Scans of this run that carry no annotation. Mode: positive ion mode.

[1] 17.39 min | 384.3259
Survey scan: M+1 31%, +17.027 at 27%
57.070	40
59.049	100
73.028	41
85.000	33
103.075	55
117.937	35
271.948	44
303.252	36
384.325	57

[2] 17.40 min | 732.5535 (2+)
86.096	8
105.070	29
106.073	10
117.070	5
131.085	7
184.073	100
356.302	5
384.326	20
385.329	25
386.338	35
387.344	45
388.348	27
401.351	9
402.355	12
403.363	11
404.371	12
405.374	7
669.623	6

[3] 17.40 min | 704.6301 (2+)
86.096	10
105.070	14
106.073	7
131.085	6
132.088	6
184.073	100
185.078	12
358.311	6
359.312	13
360.316	9
384.326	9
385.328	22
386.332	24
387.337	8
402.354	9
403.359	10
404.364	4
704.636	16

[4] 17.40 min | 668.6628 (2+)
100.112	45
101.115	15
105.070	100
106.073	26
117.070	12
122.096	13
131.085	19
367.372	12
382.385	24
383.390	35
384.326	25
384.401	34
385.329	38
385.405	30
386.341	55
386.407	13
387.345	85
650.654	42

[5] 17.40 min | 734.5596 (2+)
60.081	3
86.096	7
105.070	7
106.073	6
125.000	4
184.073	100
185.077	26
186.078	10
272.607	3
337.599	3
384.323	5
385.329	12
386.336	12
387.343	12
388.346	10
389.349	7
402.354	5
403.360	3

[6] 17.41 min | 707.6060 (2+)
86.096	8
125.000	4
184.073	100
185.077	15
707.605	97

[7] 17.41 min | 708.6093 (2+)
66.245	2
76.516	3
86.096	4
152.221	3
164.609	3
182.900	3
184.073	50
185.077	9
202.415	3
383.140	3
439.204	10
458.301	3
495.266	26
551.327	15
565.706	4
607.391	9
642.542	3
708.608	100

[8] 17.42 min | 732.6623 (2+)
86.096	8
105.070	27
106.073	9
117.070	5
124.999	4
131.085	6
184.073	100
384.325	20
385.329	23
386.337	28
387.344	43
388.348	27
401.352	9
402.355	10
403.362	10
404.371	10
405.374	5
669.620	5

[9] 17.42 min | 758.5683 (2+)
74.096	100
86.096	5
105.070	11
131.085	4
184.073	82
355.299	3
384.327	12
386.341	8
401.351	7
403.366	3
414.372	14
431.399	4

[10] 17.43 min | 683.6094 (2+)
100.112	52
101.115	18
105.070	36
117.070	18
117.138	12
122.096	7
131.085	19
355.299	16
364.357	8
365.360	18
366.364	12
381.382	33
382.386	82
383.389	56
384.325	100
386.339	9
401.352	28
647.635	80

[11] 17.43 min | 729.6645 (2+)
105.070	61
117.070	22
122.096	9
131.085	31
145.101	11
184.073	26
355.298	16
383.329	7
384.325	100
385.330	36
386.342	54
387.344	9
401.353	35
402.354	18
403.367	12
412.356	42
429.382	14
667.612	8

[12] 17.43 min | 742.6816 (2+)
52.286	5
58.065	100
68.716	5
80.527	6
105.070	31
106.872	8
117.070	11
122.096	8
131.086	15
235.590	7
269.087	7
278.718	7
322.865	7
355.297	8
384.326	60
386.341	77
401.353	23
403.369	15

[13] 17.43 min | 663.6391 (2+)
57.070	7
86.755	5
100.112	64
117.138	13
163.440	6
189.730	5
195.762	6
354.834	5
364.357	26
381.384	100
383.142	6
383.402	8
439.201	20
495.264	46
551.327	15
607.391	10
645.626	35
650.917	7

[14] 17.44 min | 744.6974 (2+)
59.061	6
60.056	5
60.081	14
105.070	43
117.070	7
122.096	6
131.086	11
145.101	4
355.299	10
367.299	3
382.309	3
384.326	62
386.341	100
400.357	5
401.352	32
403.367	28
667.610	8

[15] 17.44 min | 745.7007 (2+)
60.056	8
60.081	23
105.070	63
106.073	8
117.070	11
122.096	12
131.086	19
145.101	6
355.299	10
384.326	79
385.329	69
386.341	77
387.345	100
401.354	51
402.355	32
403.367	26
404.371	30
668.617	18

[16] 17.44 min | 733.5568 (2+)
86.096	8
105.070	13
106.073	6
117.070	3
131.086	3
184.073	100
185.077	14
384.325	8
385.329	17
386.336	14
387.344	17
388.348	16
389.351	5
401.352	4
402.355	7
403.359	5
404.369	4
405.374	3

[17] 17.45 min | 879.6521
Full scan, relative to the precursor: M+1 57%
116.968	40
134.979	4
152.989	4
184.073	5
195.036	100

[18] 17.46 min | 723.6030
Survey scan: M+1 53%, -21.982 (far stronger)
59.061	5
91.991	2
214.882	3
340.654	3
346.768	3
506.010	2
723.600	100

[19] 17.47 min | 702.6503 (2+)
105.070	46
106.073	6
117.070	19
122.096	7
131.085	25
132.089	6
143.085	5
145.101	8
355.299	13
356.302	15
358.310	39
368.300	6
375.337	9
384.326	90
385.329	100
401.352	41
402.355	43
666.601	10

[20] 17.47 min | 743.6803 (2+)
58.065	46
59.061	100
80.353	8
105.070	18
117.004	9
119.050	8
155.548	9
206.491	9
225.045	8
247.337	8
284.867	10
384.325	25
385.329	21
386.341	29
387.343	20
402.353	16
610.863	10
718.895	9

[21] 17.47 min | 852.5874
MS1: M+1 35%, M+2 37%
86.096	7
184.073	100
450.537	3
696.176	4

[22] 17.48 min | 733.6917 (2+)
86.096	7
105.070	10
106.073	5
125.000	4
131.085	3
184.073	100
185.077	14
384.326	9
385.329	15
386.335	12
387.343	14
388.347	14
389.351	6
401.352	5
402.356	7
403.361	4
404.368	4
405.374	3

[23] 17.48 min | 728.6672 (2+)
91.054	4
91.998	5
95.085	4
105.070	32
117.070	20
122.096	5
131.085	17
143.085	4
145.101	8
146.982	5
201.163	5
355.299	13
367.297	6
384.326	100
386.343	16
401.351	52
665.593	12
744.273	4

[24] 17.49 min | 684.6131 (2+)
72.044	12
100.112	32
101.115	11
105.070	49
106.073	10
117.070	24
118.050	50
131.085	29
356.303	9
382.387	34
383.387	30
384.326	62
384.392	17
385.329	100
386.339	19
401.350	13
402.354	28
648.637	50

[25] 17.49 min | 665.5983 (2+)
83.085	4
100.112	100
117.139	21
364.357	24
366.372	22
381.383	99
383.399	100
647.644	71

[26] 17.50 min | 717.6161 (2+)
105.070	93
106.073	11
117.070	14
122.096	16
131.086	21
145.101	12
355.298	11
372.325	13
384.326	66
385.329	56
386.341	73
387.345	100
401.354	28
402.354	26
403.367	23
404.371	28
417.348	8
668.614	12

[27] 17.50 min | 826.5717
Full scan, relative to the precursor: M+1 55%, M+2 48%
86.096	8
184.073	100

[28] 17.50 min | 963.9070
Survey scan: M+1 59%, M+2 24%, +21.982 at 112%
67.925	6
100.112	42
117.139	5
216.998	6
239.913	5
306.241	6
364.359	25
381.383	100
405.045	5
474.419	6
539.752	6
645.629	97
691.067	5
890.754	6

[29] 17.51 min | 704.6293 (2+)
105.070	36
106.073	20
131.085	19
132.089	13
184.073	100
185.077	13
358.310	26
359.313	44
360.315	21
376.340	12
384.325	25
385.329	65
386.333	73
387.336	29
402.354	41
403.358	32
404.364	15
704.630	41

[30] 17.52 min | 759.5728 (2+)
59.060	14
74.096	67
75.100	5
86.096	5
91.998	3
105.070	10
106.073	4
184.073	100
185.077	11
384.325	8
385.329	8
387.342	5
401.352	5
402.354	5
414.372	9
415.375	12
505.369	4
535.231	3

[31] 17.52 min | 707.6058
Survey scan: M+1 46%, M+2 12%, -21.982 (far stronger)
86.096	3
171.960	3
184.073	64
185.077	7
698.239	4
707.605	100

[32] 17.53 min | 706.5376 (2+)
86.096	5
184.073	100

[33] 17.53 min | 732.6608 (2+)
86.096	7
105.070	29
106.073	10
117.070	6
122.096	4
131.085	7
184.073	100
384.326	19
385.329	20
386.337	27
387.344	41
388.348	24
401.352	10
402.356	9
403.362	8
404.371	7
405.372	4
669.617	4

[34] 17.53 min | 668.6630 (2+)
100.112	26
101.115	17
105.070	100
106.073	20
117.070	14
131.085	32
132.089	8
368.378	10
382.385	15
383.390	22
384.325	24
384.398	23
385.329	26
385.404	24
386.341	54
386.410	9
387.344	63
650.652	30

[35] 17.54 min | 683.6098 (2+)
100.112	67
101.115	21
105.070	40
117.070	18
117.139	10
131.085	23
145.101	12
355.298	13
364.358	11
365.361	23
366.363	16
381.383	43
382.387	92
383.389	61
384.325	100
386.341	8
401.351	31
647.635	90

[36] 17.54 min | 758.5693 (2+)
74.096	48
86.096	6
105.070	8
184.073	100
384.325	11
386.342	6
401.351	6
414.372	13
431.398	4

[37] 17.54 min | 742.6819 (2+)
58.065	100
99.015	9
105.070	42
117.070	14
131.086	13
132.794	11
145.101	11
167.651	10
220.031	14
253.128	10
298.024	11
384.326	62
386.341	97
401.351	26
403.366	19
463.239	11
465.910	10
576.019	9

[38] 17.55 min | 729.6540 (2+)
105.070	54
106.073	7
117.070	18
122.096	7
131.085	31
145.102	9
184.074	11
187.149	7
355.298	14
356.305	7
384.326	100
385.328	45
386.341	36
387.343	7
401.353	44
402.356	18
412.358	38
429.384	15

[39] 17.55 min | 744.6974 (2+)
59.060	5
60.056	4
60.081	14
105.070	47
117.070	10
122.096	8
131.085	12
145.101	4
355.298	13
367.298	3
382.311	3
384.325	70
386.341	100
400.357	21
401.352	32
403.368	25
417.385	4
667.610	9

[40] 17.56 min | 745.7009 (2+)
60.081	23
105.070	68
106.073	13
117.070	16
122.096	10
131.085	26
145.101	9
355.300	11
384.326	83
385.329	66
386.341	67
387.344	100
400.358	9
401.356	57
402.354	32
403.368	16
404.370	25
668.614	13

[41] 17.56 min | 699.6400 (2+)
105.070	95
117.069	14
120.081	8
122.096	9
131.085	30
145.101	13
153.556	7
355.302	12
382.310	15
384.282	9
384.326	100
386.340	19
399.336	17
400.314	9
400.358	100
401.352	21
417.341	8
417.389	9

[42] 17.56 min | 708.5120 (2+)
56.128	5
77.866	5
103.128	6
184.074	67
347.484	6
374.492	6
383.141	14
439.205	28
495.266	100
551.325	50
607.390	23
663.449	9

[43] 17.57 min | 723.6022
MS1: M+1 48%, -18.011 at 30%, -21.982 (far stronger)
59.060	4
85.020	2
132.846	2
207.162	3
355.125	3
402.224	3
442.673	3
723.600	100

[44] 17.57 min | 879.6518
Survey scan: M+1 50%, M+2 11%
91.999	5
116.968	46
134.979	5
184.073	12
195.036	100
840.749	3

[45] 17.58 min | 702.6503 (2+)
105.070	48
106.073	6
117.070	19
122.096	8
131.085	27
132.089	8
143.085	5
145.101	9
355.299	15
356.302	15
358.310	44
367.300	6
375.337	12
384.326	100
385.329	95
401.352	46
402.356	45
666.600	14

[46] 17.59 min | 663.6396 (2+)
51.024	6
54.216	4
68.951	5
77.901	5
100.112	71
117.138	12
128.714	6
364.357	23
381.383	100
383.140	14
425.488	6
439.201	40
495.265	65
527.793	6
540.219	6
551.326	26
645.625	40

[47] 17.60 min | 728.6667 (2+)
91.999	4
105.070	31
117.070	11
122.096	8
131.086	16
145.101	7
187.148	4
201.163	4
215.180	4
355.300	12
367.302	5
382.313	4
384.276	6
384.325	100
386.341	18
401.352	42
403.366	4
665.597	12

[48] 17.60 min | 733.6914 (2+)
86.096	6
105.070	8
106.073	4
117.070	4
125.000	3
184.073	100
185.077	15
384.325	9
385.329	17
386.336	9
387.342	13
388.347	12
389.352	7
401.353	4
402.356	9
403.361	3
404.367	4
405.376	4

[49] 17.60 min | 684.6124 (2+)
72.044	12
100.112	38
105.070	60
117.070	22
118.050	18
122.097	10
131.085	24
365.358	12
367.367	10
382.387	34
383.391	39
384.326	68
384.391	20
385.329	100
386.342	17
401.350	21
402.355	31
648.636	51

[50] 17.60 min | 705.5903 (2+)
86.096	7
184.073	100

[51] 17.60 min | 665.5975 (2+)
83.085	6
100.112	100
117.138	19
364.357	22
366.373	21
381.383	95
383.399	95
647.644	60

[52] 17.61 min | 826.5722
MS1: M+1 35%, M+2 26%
86.096	7
184.073	100

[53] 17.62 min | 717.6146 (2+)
105.070	100
106.073	12
117.070	13
122.097	12
131.085	21
355.299	13
372.323	15
384.326	73
385.329	63
386.341	75
387.345	91
399.335	9
401.353	31
402.356	26
403.367	18
404.371	22
417.347	12
668.614	12

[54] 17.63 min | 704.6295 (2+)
105.070	54
106.073	17
117.069	19
118.073	17
131.086	17
184.074	59
356.301	14
358.310	31
359.314	70
360.318	38
384.326	31
385.329	89
386.332	100
387.335	32
401.352	15
402.354	32
403.357	41
704.636	60

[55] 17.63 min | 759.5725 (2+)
59.060	12
74.096	44
75.100	4
86.096	7
105.070	10
125.000	3
131.085	3
184.073	100
185.077	14
384.326	6
385.328	6
386.342	4
402.355	3
414.370	10
415.376	9

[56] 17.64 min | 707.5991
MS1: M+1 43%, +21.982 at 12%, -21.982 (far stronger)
86.096	6
125.000	4
184.073	100
185.076	4
707.606	27

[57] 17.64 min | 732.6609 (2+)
86.096	8
105.070	23
106.073	8
117.070	5
122.097	4
131.086	7
184.073	100
384.326	24
385.330	19
386.337	25
387.345	36
388.347	23
401.352	12
402.355	8
403.362	9
404.371	8
405.376	5
669.617	4

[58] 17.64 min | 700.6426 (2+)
72.392	7
91.998	12
105.070	100
106.073	11
117.070	13
122.096	16
131.085	19
145.101	9
337.084	7
384.325	39
385.328	38
386.344	19
400.359	39
401.359	82
402.353	16
418.385	13
443.538	7
451.930	7

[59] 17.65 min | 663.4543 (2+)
53.821	4
55.679	6
57.070	8
72.191	5
100.112	39
117.138	9
120.716	5
120.988	5
141.870	6
364.356	17
381.383	96
383.139	20
439.204	47
495.265	100
551.333	34
558.077	7
607.391	11
645.629	39

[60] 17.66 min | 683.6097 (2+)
83.085	7
100.112	64
101.115	18
105.070	32
117.070	18
117.139	12
131.085	17
355.299	14
364.356	9
365.360	20
366.362	11
381.383	39
382.386	88
383.389	64
384.325	100
386.341	8
401.351	31
647.634	92

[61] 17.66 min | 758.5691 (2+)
74.096	30
86.096	7
105.070	10
184.073	100
384.326	10
386.339	7
401.351	5
414.374	12

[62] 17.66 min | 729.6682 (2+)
105.070	60
117.070	21
122.096	10
131.085	31
143.085	7
145.101	10
146.982	9
355.299	12
384.325	100
385.329	48
386.341	33
387.344	7
401.352	55
402.354	22
403.369	8
412.356	44
429.383	19
546.510	12

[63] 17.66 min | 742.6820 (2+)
58.065	100
77.604	11
105.070	34
116.626	12
117.069	12
123.296	13
131.085	16
227.648	13
255.115	12
290.733	14
335.398	13
384.325	77
386.341	89
401.350	29
403.367	39
574.489	16

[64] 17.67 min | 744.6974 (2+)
59.060	6
60.081	12
105.070	67
117.070	11
122.096	10
131.086	17
145.101	6
355.299	13
367.299	5
382.308	5
384.325	100
386.341	92
400.357	67
401.352	41
403.368	20
417.385	16
667.609	10
681.621	5

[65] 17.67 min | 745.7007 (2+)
60.081	17
105.070	93
106.073	20
117.070	19
122.096	15
131.085	22
145.101	14
356.302	15
384.325	92
385.329	80
386.341	65
387.344	82
400.358	47
401.356	100
402.355	41
403.368	16
404.371	17
418.386	14

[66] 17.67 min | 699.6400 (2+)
105.070	69
117.070	10
122.096	11
131.085	18
145.101	5
159.117	3
355.299	8
382.311	4
384.326	67
386.342	10
398.343	4
399.336	4
400.357	100
401.352	22
417.386	13

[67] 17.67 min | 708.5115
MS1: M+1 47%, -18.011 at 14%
86.096	5
125.000	5
184.073	100
185.076	19
439.204	12
495.265	34
551.327	16
607.390	10

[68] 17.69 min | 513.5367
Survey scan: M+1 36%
259.312	9
271.312	100
289.322	12

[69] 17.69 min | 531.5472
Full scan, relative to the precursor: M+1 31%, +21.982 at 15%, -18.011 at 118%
259.312	12
271.312	100
289.323	14

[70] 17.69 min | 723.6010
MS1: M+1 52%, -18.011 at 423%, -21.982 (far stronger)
59.049	3
59.061	4
240.178	4
435.800	4
641.835	4
723.600	100

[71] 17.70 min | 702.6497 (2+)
105.070	47
106.073	7
117.070	25
122.096	7
131.085	27
132.089	8
145.101	9
355.299	14
356.302	15
358.310	27
367.298	6
368.302	6
375.335	7
384.326	87
385.329	100
401.353	42
402.356	50
666.602	11

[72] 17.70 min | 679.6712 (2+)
55.054	5
83.086	8
100.112	100
106.350	5
117.139	18
126.459	5
144.276	5
186.585	5
272.605	5
364.356	19
379.367	13
380.388	19
381.384	89
395.398	7
397.417	68
643.608	12
661.660	64
696.336	5

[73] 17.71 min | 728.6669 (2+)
105.070	33
117.070	16
122.096	6
131.085	17
145.101	6
146.982	7
159.117	4
187.148	4
355.303	7
367.301	5
384.326	100
386.339	13
401.352	53
403.368	4
417.349	6
566.201	4
665.592	10
696.319	4

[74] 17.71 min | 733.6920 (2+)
86.096	8
105.070	8
106.073	4
117.070	3
125.000	3
131.086	4
184.073	100
185.077	12
384.326	9
385.329	15
386.336	9
387.342	10
388.347	8
389.352	4
401.351	6
402.355	8
403.360	4
666.598	4

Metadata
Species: Homo sapiens
Acquired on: Thermo Q Exactive Orbitrap
Preparation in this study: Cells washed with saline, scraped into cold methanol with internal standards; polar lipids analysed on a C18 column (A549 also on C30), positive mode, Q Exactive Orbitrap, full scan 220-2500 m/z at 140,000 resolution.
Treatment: 13C3 serine tracer
Material: lung cancer cells
Strain: A549
Time: 24 hours
Method: reversed phase C30, positive mode
Genotype: wild type
Dataset: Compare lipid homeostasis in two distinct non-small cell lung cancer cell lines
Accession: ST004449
